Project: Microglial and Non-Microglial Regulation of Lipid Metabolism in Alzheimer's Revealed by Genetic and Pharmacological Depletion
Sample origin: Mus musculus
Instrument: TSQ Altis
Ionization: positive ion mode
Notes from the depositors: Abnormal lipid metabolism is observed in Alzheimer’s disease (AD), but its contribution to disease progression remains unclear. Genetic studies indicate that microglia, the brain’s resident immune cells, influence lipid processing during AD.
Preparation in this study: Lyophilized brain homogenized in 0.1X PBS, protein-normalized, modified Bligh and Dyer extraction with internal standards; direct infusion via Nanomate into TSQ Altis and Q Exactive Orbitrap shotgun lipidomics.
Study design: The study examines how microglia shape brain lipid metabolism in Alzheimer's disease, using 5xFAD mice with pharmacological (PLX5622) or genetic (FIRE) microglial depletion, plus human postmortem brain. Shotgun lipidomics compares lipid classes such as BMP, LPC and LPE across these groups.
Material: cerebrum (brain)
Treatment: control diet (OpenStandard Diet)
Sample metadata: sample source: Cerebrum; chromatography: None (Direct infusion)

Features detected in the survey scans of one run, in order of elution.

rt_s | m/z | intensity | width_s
329 | 636.0 | 1.5e5 | 14
329 | 650.1 | 1.4e5 | 10
330 | 658.1 | 1.7e5 | 5
330 | 859.9 | 1.5e5 | 6
331 | 972.0 | 1.7e5 | 4
331 | 905.2 | 1.7e5 | 6
331 | 975.2 | 1.5e5 | 6
331 | 986.2 | 1.4e5 | 14
332 | 944.1 | 1.7e5 | 21
332 | 705.9 | 1.5e5 | 9
332 | 889.1 | 1.3e5 | 8
332 | 620.1 | 1.2e5 | 6
332 | 954.3 | 1.2e5 | 6
333 | 609.0 | 1.7e5 | 12
333 | 965.2 | 1.5e5 | 15
333 | 678.1 | 1.7e5 | 5
333 | 987.4 | 1.6e5 | 15
333 | 728.2 | 1.4e5 | 8
334 | 665.0 | 1.5e5 | 10
334 | 903.1 | 1.1e5 | 5
335 | 941.1 | 1.8e5 | 10
335 | 652.1 | 1.6e5 | 10
336 | 612.0 | 1.7e5 | 14
336 | 935.1 | 1.6e5 | 12
336 | 978.2 | 1.5e5 | 33
336 | 656.8 | 1.5e5 | 19
336 | 640.2 | 1.5e5 | 29
337 | 950.6 | 1.7e5 | 38
337 | 966.9 | 1.6e5 | 20
337 | 608.0 | 1.5e5 | 6
338 | 925.0 | 1.6e5 | 30
339 | 977.6 | 1.6e5 | 21
339 | 881.1 | 1.1e5 | 8
340 | 637.0 | 1.7e5 | 14
341 | 668.0 | 1.2e5 | 9
341 | 911.1 | 1.7e5 | 28
341 | 979.2 | 1.7e5 | 7
341 | 953.5 | 1.7e5 | 21
341 | 906.0 | 1.7e5 | 18
341 | 920.2 | 1.6e5 | 14
342 | 720.0 | 1.4e5 | 8
343 | 990.2 | 1.7e5 | 10
343 | 985.2 | 1.5e5 | 6
344 | 988.3 | 1.6e5 | 4
344 | 917.3 | 1.6e5 | 9
344 | 656.9 | 1.3e5 | 7
344 | 608.4 | 1.3e5 | 4
345 | 954.2 | 1.7e5 | 6
345 | 993.1 | 1.6e5 | 8
345 | 919.3 | 1.7e5 | 4
345 | 624.1 | 1.7e5 | 6
347 | 996.6 | 1.6e5 | 8
348 | 922.8 | 1.6e5 | 9
349 | 958.1 | 1.7e5 | 10
349 | 661.2 | 1.7e5 | 5
349 | 964.4 | 1.6e5 | 6
349 | 637.0 | 1.5e5 | 5
350 | 961.0 | 1.7e5 | 16
351 | 666.8 | 1.5e5 | 13
351 | 664.0 | 1.4e5 | 4
352 | 606.2 | 1.7e5 | 6
352 | 965.2 | 1.4e5 | 8
352 | 930.3 | 1.4e5 | 4
353 | 962.1 | 1.6e5 | 5
354 | 921.4 | 1.6e5 | 12
354 | 622.2 | 1.4e5 | 7
355 | 714.1 | 1.6e5 | 11
355 | 697.9 | 1.6e5 | 7
356 | 978.2 | 1.6e5 | 7
357 | 932.0 | 1.7e5 | 13
358 | 728.0 | 1.7e5 | 6
358 | 986.4 | 1.7e5 | 14
358 | 927.1 | 1.7e5 | 6
358 | 976.0 | 1.7e5 | 7
359 | 665.8 | 1.7e5 | 18
360 | 852.0 | 1.7e5 | 6
362 | 664.5 | 1.7e5 | 13
362 | 637.8 | 1.7e5 | 15
362 | 882.1 | 1.7e5 | 23
363 | 991.3 | 1.7e5 | 10
363 | 911.1 | 1.5e5 | 5
366 | 948.2 | 1.6e5 | 7
367 | 640.0 | 1.3e5 | 5
367 | 612.0 | 1.2e5 | 6
368 | 608.9 | 1.4e5 | 6
369 | 901.2 | 1.5e5 | 5
370 | 652.3 | 1.7e5 | 10
372 | 975.1 | 1.7e5 | 29
373 | 891.0 | 1.7e5 | 18
373 | 927.2 | 1.2e5 | 6
374 | 986.1 | 1.7e5 | 10
374 | 622.2 | 1.7e5 | 18
375 | 905.1 | 1.6e5 | 10
378 | 917.1 | 1.3e5 | 8
378 | 608.8 | 1.7e5 | 4
380 | 685.0 | 1.1e5 | 7
381 | 656.3 | 1.6e5 | 15
383 | 700.0 | 1.3e5 | 7
384 | 606.9 | 1.3e5 | 6
387 | 644.2 | 1.7e5 | 6
